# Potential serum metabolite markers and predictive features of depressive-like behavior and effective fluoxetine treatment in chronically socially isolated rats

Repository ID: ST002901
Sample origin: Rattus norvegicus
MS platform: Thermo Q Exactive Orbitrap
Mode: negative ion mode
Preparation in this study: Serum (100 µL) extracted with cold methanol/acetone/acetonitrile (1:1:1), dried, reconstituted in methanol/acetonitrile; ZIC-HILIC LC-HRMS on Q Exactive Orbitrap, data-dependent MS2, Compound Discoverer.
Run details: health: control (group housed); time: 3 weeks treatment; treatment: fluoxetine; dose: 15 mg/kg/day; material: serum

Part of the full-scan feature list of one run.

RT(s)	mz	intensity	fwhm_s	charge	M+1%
1017	306.9191	8.6e3	20	-	-
1017	88.9578	8.4e3	23	-	-
1020	89.0025	8.4e4	23	-	-
1020	164.0727	1.1e4	152	-	-
1020	335.0545	1.1e4	20	-	-
1020	191.0205	1.1e4	43	-	-
1020	208.9351	1.1e4	39	-	-
1020	119.0264	9.7e3	49	-	-
1024	89.0224	3.6e5	26	-	-
1024	101.9820	1.2e4	36	-	-
1027	73.0296	3.3e4	188	-	-
1027	290.1719	1.4e4	13	-	-
1027	199.0231	1.2e4	102	-	-
1030	75.0090	4.0e5	20	-	-
1030	239.1152	3.5e5	13	1	10
1030	201.0387	2.4e5	66	-	-
1030	269.0877	1.5e5	53	1	13
1030	89.0476	7.4e4	13	-	-
1030	324.0923	2.7e4	16	-	-
1030	187.0088	1.4e4	39	-	-
1030	220.0078	1.2e4	43	-	-
1030	352.8535	1.0e4	30	-	-
1030	177.0130	7.7e3	53	-	-
1033	146.9397	2.6e5	59	-	-
1033	71.0139	1.2e5	89	-	-
1033	89.0029	7.9e4	16	-	-
1033	89.0166	6.4e4	39	-	-
1033	202.1204	5.6e4	10	-	-
1033	251.0772	5.5e4	33	-	-
1033	89.0353	5.2e4	30	-	-
1033	211.9140	3.4e4	102	-	-
1033	129.0206	3.1e4	56	-	-
1033	186.0463	2.4e4	36	-	-
1033	171.9873	1.7e4	39	-	-
1033	344.9999	1.4e4	13	-	-
1033	118.0061	8.1e3	33	-	-
1033	126.9397	7.6e3	43	-	-
1037	129.0570	4.8e5	49	-	-
1037	101.0254	3.9e5	69	-	-
1037	157.0127	2.9e5	221	1	5
1037	277.0126	1.6e5	13	-	-
1037	233.1508	1.5e5	17	-	-
1037	187.0427	1.1e5	33	1	8
1037	221.0126	9.2e4	20	-	-
1037	318.0159	6.7e4	13	-	-
1037	180.9739	5.6e4	122	-	-
1037	144.0677	4.2e4	656	-	-
1037	266.9839	3.9e4	13	-	-
1037	248.9605	3.2e4	119	-	-
1037	185.0130	3.2e4	62	-	-
1037	213.9111	2.2e4	92	-	-
1037	88.0411	1.4e4	39	-	-
1037	214.0339	1.2e4	29	-	-
1037	166.0447	9.7e3	56	-	-
1037	164.0477	8.8e3	59	-	-
1037	78.9594	8.2e3	175	-	-
1037	160.0228	8.0e3	56	-	-
1037	163.0412	7.9e3	30	-	-
1040	89.0223	3.4e5	56	-	-
1040	89.0021	8.0e4	13	-	-
1040	224.9997	3.5e4	69	-	-
1040	229.9526	2.4e4	79	-	-
1040	379.0503	1.4e4	20	-	-
1040	121.0421	1.2e4	23	-	-
1040	308.9963	1.2e4	86	-	-
1040	321.0386	1.0e4	13	-	-
1043	132.8690	2.6e5	33	-	-
1043	89.0284	2.1e5	26	-	-
1047	103.0411	4.7e5	33	-	-
1050	75.0090	3.8e5	23	-	-
1050	130.0885	3.1e4	191	-	-
1050	211.0842	1.3e4	20	-	-
1053	61.9882	5.2e5	62	-	-
1053	174.0027	3.0e5	290	-	-
1053	242.0521	4.5e4	53	-	-
1053	178.9498	7.8e3	49	-	-
1057	118.9054	1.9e5	56	-	-
1057	215.0333	5.0e4	73	1	9
1057	306.9992	1.2e4	92	-	-
1057	75.9666	9.6e3	43	-	-
1057	126.9063	9.3e3	40	-	-
1060	117.0570	1.2e5	99	-	-
1060	89.0479	7.7e4	26	-	-
1060	115.0220	2.5e4	99	-	-
1060	233.1548	1.1e4	274	-	-
1060	176.8440	1.1e4	26	-	-
1060	204.0485	9.4e3	73	-	-
1060	153.0316	9.0e3	109	-	-
1060	286.9698	8.5e3	26	-	-
1063	161.0941	8.2e4	13	-	-
1063	89.0420	1.5e4	171	-	-
1063	175.0062	1.2e4	79	-	-
1066	89.0473	7.6e4	46	-	-
1066	112.9829	1.3e4	33	-	-
1066	303.2327	7.8e3	234	-	-
1070	61.9883	5.1e5	26	-	-
1070	121.0723	9.3e3	36	-	-
1070	293.0491	8.4e3	20	-	-
1073	75.0090	3.7e5	13	-	-
1073	215.0104	8.7e3	63	-	-
